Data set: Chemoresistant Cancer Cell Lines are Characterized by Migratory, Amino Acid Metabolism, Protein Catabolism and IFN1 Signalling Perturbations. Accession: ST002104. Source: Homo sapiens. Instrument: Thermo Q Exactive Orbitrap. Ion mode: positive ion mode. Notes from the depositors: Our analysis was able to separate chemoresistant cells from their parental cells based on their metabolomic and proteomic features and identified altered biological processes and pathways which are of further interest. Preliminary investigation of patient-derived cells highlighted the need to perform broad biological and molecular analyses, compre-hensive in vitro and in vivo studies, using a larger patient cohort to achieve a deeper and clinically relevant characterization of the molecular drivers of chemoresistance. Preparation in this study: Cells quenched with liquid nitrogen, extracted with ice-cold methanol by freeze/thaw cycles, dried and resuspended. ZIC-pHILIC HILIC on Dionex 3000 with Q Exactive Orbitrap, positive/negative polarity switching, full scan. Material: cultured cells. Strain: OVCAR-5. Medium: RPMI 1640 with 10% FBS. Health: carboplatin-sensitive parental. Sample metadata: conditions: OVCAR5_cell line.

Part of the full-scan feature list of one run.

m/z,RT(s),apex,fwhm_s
175.1455,1388,3.0e6,6
175.0983,1388,2.0e6,9
145.0027,1388,5.6e5,19
175.0890,1389,1.9e6,6
116.0708,1389,1.8e6,29
175.1397,1391,2.1e6,14
197.1010,1392,2.2e6,25
130.0976,1393,1.9e6,27
371.2124,1393,7.2e5,16
710.2217,1393,6.7e5,6
219.0830,1393,6.7e5,24
158.0926,1395,2.8e6,28
175.0534,1395,6.9e5,14
349.2305,1396,3.4e6,17
175.1066,1397,2.3e6,33
175.0570,1397,1.3e6,11
175.1839,1398,9.5e5,10
175.0608,1399,1.2e6,13
709.7916,1399,7.1e5,11
621.4444,1400,7.1e5,14
621.1934,1400,5.9e5,7
617.9474,1401,5.8e5,11
621.3181,1402,7.4e5,9
710.0768,1409,7.8e5,5
175.0939,1413,1.1e6,9
300.2041,1413,7.6e5,6
144.9942,1422,6.5e5,126
189.1347,1428,2.2e6,27
144.9703,1435,5.7e5,136
119.0398,1442,6.3e5,182
212.0874,1512,1.9e6,7
97.9915,1521,7.0e5,21
123.9550,1531,1.6e6,232
203.1641,1542,6.3e5,174
121.9581,1543,2.6e6,404
212.0611,1557,5.8e5,11
97.9915,1565,6.6e5,89
125.9537,1566,1.1e6,206
220.1907,1575,1.0e6,174
138.9846,1585,6.3e5,130
185.1537,1607,7.3e5,161
234.0771,1617,1.8e6,215
274.9319,1620,9.7e5,5
161.0963,1620,9.3e5,20
183.0654,1620,8.1e5,8
165.0548,1620,7.4e5,8
196.9545,1620,7.1e5,4
210.8990,1621,2.9e6,8
171.1129,1621,2.7e6,29
209.9150,1621,1.8e6,7
417.7749,1621,1.4e6,7
300.8458,1621,1.3e6,7
312.2170,1621,1.1e6,7
328.8419,1621,1.0e6,28
298.8475,1621,9.7e5,7
104.0708,1621,8.7e5,7
156.0769,1621,8.2e5,7
323.8506,1621,7.6e5,9
301.8299,1621,7.0e5,7
389.7786,1621,6.8e5,6
302.8440,1621,6.6e5,7
214.8951,1621,6.3e5,9
411.7801,1622,3.3e6,29
502.7116,1622,2.2e6,11
192.8877,1622,2.0e6,10
187.8830,1622,1.9e6,7
194.8859,1622,1.8e6,15
189.8812,1622,1.6e6,7
269.9763,1622,1.5e6,6
211.9132,1622,1.5e6,7
236.9171,1622,1.3e6,16
283.8184,1622,1.1e6,26
500.7131,1622,1.0e6,14
506.7079,1622,1.0e6,8
243.1956,1622,7.9e5,7
219.8992,1622,2.5e6,8
221.8975,1622,2.5e6,8
310.8301,1622,1.2e6,8
308.8319,1622,9.7e5,8
591.6441,1622,8.2e5,9
709.9340,1622,7.6e5,7
274.2378,1622,5.9e5,7
194.1176,1623,1.3e6,45
257.2109,1623,9.7e5,7
313.9834,1624,1.9e6,6
391.9595,1624,8.0e5,6
194.0848,1624,7.4e5,9
168.0691,1624,7.0e5,9
233.9674,1624,6.9e5,8
254.9389,1624,6.7e5,7
176.9617,1625,2.7e6,7
346.9819,1625,1.1e6,6
257.1523,1625,1.1e6,9
193.9881,1625,5.8e5,8
311.9450,1625,5.6e5,5
349.2647,1626,3.1e6,18
174.0009,1626,7.4e5,15
249.1849,1628,7.6e5,16
217.1797,1628,6.0e5,7
199.1694,1629,1.1e6,21
223.0965,1629,9.9e5,15
197.0171,1629,6.0e5,16
304.2480,1630,1.3e6,20
295.2378,1630,9.2e5,26
331.0018,1630,6.2e5,7
316.2846,1631,2.8e6,14
158.1540,1631,2.7e6,25
149.0234,1631,2.2e6,10
327.0081,1631,1.7e6,27
360.1808,1631,1.5e6,10
294.2065,1631,9.3e5,22
212.1646,1631,7.7e5,24
273.1849,1631,6.6e5,9
239.1279,1632,3.1e6,25
329.0053,1632,1.9e6,16
163.0754,1632,1.9e6,24
497.3381,1632,1.3e6,18
324.2169,1632,6.5e5,5
278.2120,1633,1.5e6,17
343.1540,1633,1.2e6,15
394.3139,1633,8.1e5,10
340.1907,1633,8.0e5,8
253.1797,1633,7.0e5,18
339.2643,1633,5.8e5,14
85.0639,1634,9.0e5,45
276.7275,1635,2.7e6,20
114.0915,1635,1.5e6,38
271.2267,1636,9.7e5,19
144.9882,1636,6.8e5,5
196.1697,1637,8.6e5,20
212.0846,1637,8.4e5,29
325.8486,1638,1.2e6,18
619.4783,1638,9.2e5,7
370.2333,1638,7.1e5,14
97.6840,1638,7.0e5,15
331.2546,1639,1.6e6,27
119.0397,1639,1.3e6,28
281.8203,1639,8.8e5,23
227.2686,1639,6.8e5,6
340.3160,1640,1.1e6,18
340.1900,1640,8.2e5,5
356.2791,1640,6.8e5,7
260.2220,1642,2.2e6,23
249.2061,1642,1.3e6,26
227.1454,1642,1.0e6,13
340.2045,1642,9.1e5,15
172.1333,1642,9.1e5,47
265.1041,1642,8.6e5,17
100.1092,1642,7.0e5,8
112.0870,1642,6.2e5,22
143.0397,1643,2.0e6,24
222.1489,1643,1.1e6,37
331.2018,1643,1.0e6,33
266.2324,1643,9.5e5,22
227.0864,1643,6.8e5,15
354.2847,1643,6.5e5,8
460.2933,1643,6.3e5,9
163.1330,1643,6.1e5,15
177.0546,1643,6.1e5,6
232.1907,1644,3.3e6,27
144.9881,1644,6.8e5,4
393.3113,1645,2.5e6,26
384.2207,1645,1.1e6,40
343.3052,1645,1.0e6,18
453.0904,1645,9.6e5,11
435.3336,1645,8.9e5,7
724.5689,1646,3.9e6,28
462.3509,1646,2.6e6,36
215.1754,1646,1.5e6,28
361.2436,1646,1.1e6,18
192.1384,1646,1.1e6,12
209.1649,1647,2.6e6,35
113.3347,1647,2.3e6,34
222.1853,1648,1.6e6,25
138.0914,1648,1.1e6,16
260.1858,1648,8.9e5,24
316.1083,1648,7.9e5,14
273.2367,1648,7.4e5,4
416.2676,1649,1.1e6,25
365.2068,1649,1.1e6,22
100.1125,1650,2.0e6,36
227.1990,1650,1.9e6,42
453.4103,1651,3.6e6,18
679.6315,1651,1.8e6,25
195.1229,1651,9.3e5,51
313.1756,1651,8.4e5,5
299.2575,1651,8.3e5,5
725.5715,1652,1.9e6,30
352.2377,1652,1.4e6,5
353.2067,1652,8.4e5,10
566.4269,1653,9.5e5,13
249.1575,1653,7.8e5,15
169.8763,1653,7.7e5,36
117.5913,1653,6.6e5,35
227.6771,1654,2.3e6,25
453.2377,1654,1.9e6,10
453.4663,1654,1.5e6,20
227.1378,1654,1.3e6,16
227.2186,1654,9.0e5,19
456.3523,1654,3.6e6,33
476.3288,1654,2.1e6,21
155.1179,1654,6.3e5,31
372.2405,1655,7.6e5,10
461.8574,1656,1.8e6,18
273.2365,1656,7.3e5,16
113.5854,1656,5.9e5,17
453.4297,1657,1.8e6,27
454.8480,1657,9.6e5,40
683.5205,1657,8.5e5,13
453.0911,1658,8.3e5,8
905.6788,1658,8.0e5,9
343.1529,1658,6.7e5,8
299.2578,1658,5.9e5,5
462.8516,1659,1.8e6,29
351.7519,1659,1.8e6,20
343.3056,1659,8.6e5,22
212.1057,1659,7.9e5,8
464.3351,1660,1.2e6,18
122.0965,1660,9.8e5,16
340.2168,1661,2.4e6,43
340.3026,1661,1.9e6,16
464.8363,1661,1.3e6,5
277.2296,1661,9.9e5,18
227.1521,1662,1.8e6,39
138.0913,1662,6.4e5,10
405.1987,1662,6.2e5,11
351.2502,1663,3.7e6,27
340.3149,1663,9.8e5,18
97.6840,1663,7.0e5,18
340.2039,1665,8.1e5,6
331.2021,1666,6.2e5,8
340.3370,1667,8.0e5,12
113.0710,1669,1.4e6,22
194.0845,1669,6.1e5,24
331.7557,1670,7.8e5,11
356.2794,1670,6.6e5,21
349.2648,1670,6.4e5,6
150.1125,1671,5.9e5,21
387.2487,1671,5.7e5,35
257.1506,1672,8.5e5,25
123.0552,1672,7.2e5,26
106.0863,1673,6.8e5,44
374.2366,1673,6.4e5,14
373.2332,1676,2.6e6,27
158.0966,1676,6.1e5,15
145.0012,1678,2.9e6,7
146.9621,1678,8.9e5,11
145.0078,1681,1.0e6,12
144.9591,1683,2.1e6,8
118.0863,1684,1.7e6,45
412.7829,1685,6.7e5,14
416.7791,1686,7.6e5,17
145.0249,1687,1.1e6,6
145.8694,1687,1.0e6,8
144.1029,1687,8.7e5,8
147.0032,1688,8.6e5,8
144.9664,1689,3.7e6,7
146.9892,1689,3.3e6,15
146.9641,1689,1.7e6,6
506.7081,1689,7.7e5,28
212.0845,1689,5.7e5,13
112.0870,1690,2.4e6,54
414.7810,1691,1.1e6,33
500.7128,1691,7.5e5,31
303.9676,1692,9.3e5,37
147.0005,1693,2.4e6,13
250.0508,1693,7.2e5,15
175.1191,1693,6.3e5,28
146.9593,1694,1.3e6,13
235.9220,1694,1.2e6,9
233.9240,1694,8.7e5,9
391.2839,1694,8.3e5,25
144.9376,1695,2.3e6,18
224.1279,1696,7.7e5,16
145.8672,1697,8.0e5,10
419.0563,1698,1.9e6,70
291.0953,1698,1.4e6,73
132.1018,1698,7.6e5,33
156.0766,1698,6.8e5,32
146.9601,1699,2.5e6,14
383.2172,1699,7.4e5,17
146.9312,1700,1.1e6,8
149.0229,1700,5.8e5,10
702.4963,1701,1.3e6,40
268.9045,1702,8.6e5,9
215.0354,1703,2.7e6,53
372.7513,1703,6.7e5,5
144.9573,1705,1.8e6,21
137.0710,1705,1.0e6,46
146.9347,1706,1.3e6,17
333.1252,1706,6.0e5,25
217.0333,1707,1.4e6,47
498.4016,1708,1.4e6,41
187.9988,1708,7.7e5,14
145.8711,1709,1.2e6,8
257.1501,1710,7.6e5,7
105.9575,1711,8.0e5,15
146.9865,1713,3.7e6,10
144.9537,1713,9.2e5,12
332.1218,1717,3.6e6,70
130.9661,1720,7.1e5,8
120.9822,1720,8.3e5,26
129.9579,1721,1.4e6,4
324.8657,1721,1.0e6,6
147.8851,1721,9.7e5,8
146.0837,1721,9.0e5,8
144.9389,1722,3.7e6,20
145.0107,1723,1.3e6,4
289.0969,1724,3.3e6,53
131.9615,1724,2.7e6,59
515.2654,1724,1.5e6,55
400.2436,1725,7.5e5,8
212.8973,1728,1.9e6,5
359.8352,1728,1.1e6,25
453.8458,1728,7.6e5,6
145.0305,1730,3.9e6,35
147.0301,1730,1.5e6,13
404.7776,1730,7.9e5,15
270.9023,1731,1.8e6,30
357.8367,1731,7.5e5,5
103.9441,1731,6.9e5,11
146.9640,1732,3.5e6,20
322.8276,1733,1.2e6,16
324.8656,1733,1.0e6,7
130.9662,1733,7.6e5,5
147.0264,1734,2.5e6,49
145.8685,1734,1.6e6,12
276.1959,1734,1.0e6,33
331.1269,1735,1.7e6,59
421.0550,1736,1.9e6,53
268.9043,1736,1.8e6,53
92.0583,1736,9.5e5,39
359.8349,1737,9.0e5,9
315.8453,1739,2.3e6,49
133.9596,1739,1.4e6,68
221.0345,1739,7.9e5,5
331.8133,1740,1.5e6,38
228.9109,1740,1.2e6,27
702.4966,1740,1.2e6,14
242.7921,1740,8.7e5,8
104.9589,1741,2.3e6,71
146.9359,1741,1.7e6,31
137.0712,1741,1.1e6,21
105.9574,1741,1.1e6,27
145.0145,1741,1.1e6,10
120.9825,1741,7.9e5,16
214.0907,1742,1.1e6,5
317.8437,1742,1.1e6,43
146.9323,1744,2.4e6,65
326.8283,1744,5.8e5,15
146.9590,1746,3.8e6,14
476.3292,1747,2.2e6,37
333.8111,1748,2.2e6,25
313.8471,1748,1.8e6,39
331.8132,1748,1.3e6,57
322.8672,1748,1.1e6,28
422.7440,1748,1.0e6,7
151.0323,1748,8.8e5,7
333.1250,1748,8.6e5,7
106.9570,1749,1.4e6,51
144.9569,1750,2.2e6,6
145.8671,1750,1.9e6,12
144.1036,1750,1.8e6,20
416.7795,1752,7.9e5,5
242.7926,1752,7.8e5,10
404.7776,1754,7.2e5,6
146.9604,1758,3.6e6,17
145.8693,1759,1.2e6,25
147.0292,1760,1.8e6,31
515.2658,1760,1.6e6,21
145.0108,1762,1.4e6,13
359.8351,1762,9.5e5,7
240.7939,1763,7.0e5,8
146.9642,1763,2.9e6,19
412.7827,1763,7.9e5,26
129.9580,1765,9.6e5,29
92.0582,1766,6.5e5,16
235.9219,1767,1.9e6,7
151.8615,1773,1.4e6,80
233.9239,1773,1.1e6,12
106.9569,1773,8.4e5,33
506.7084,1773,7.4e5,5
242.7916,1774,8.0e5,12
335.8091,1779,1.5e6,90
424.7419,1780,1.0e6,86
370.7529,1780,9.6e5,6
387.2489,1780,7.4e5,16
270.9020,1781,7.1e5,5
146.9349,1782,1.5e6,12
498.4016,1782,9.2e5,21
105.9574,1782,7.9e5,26
132.9646,1783,7.2e5,15
147.0040,1783,3.2e6,6
233.8760,1783,1.1e6,13
145.0240,1783,9.4e5,6
212.1055,1783,6.5e5,10
147.0285,1784,1.5e6,26
340.2381,1786,7.3e5,7
272.2330,1788,8.4e5,9
145.8676,1789,1.1e6,6
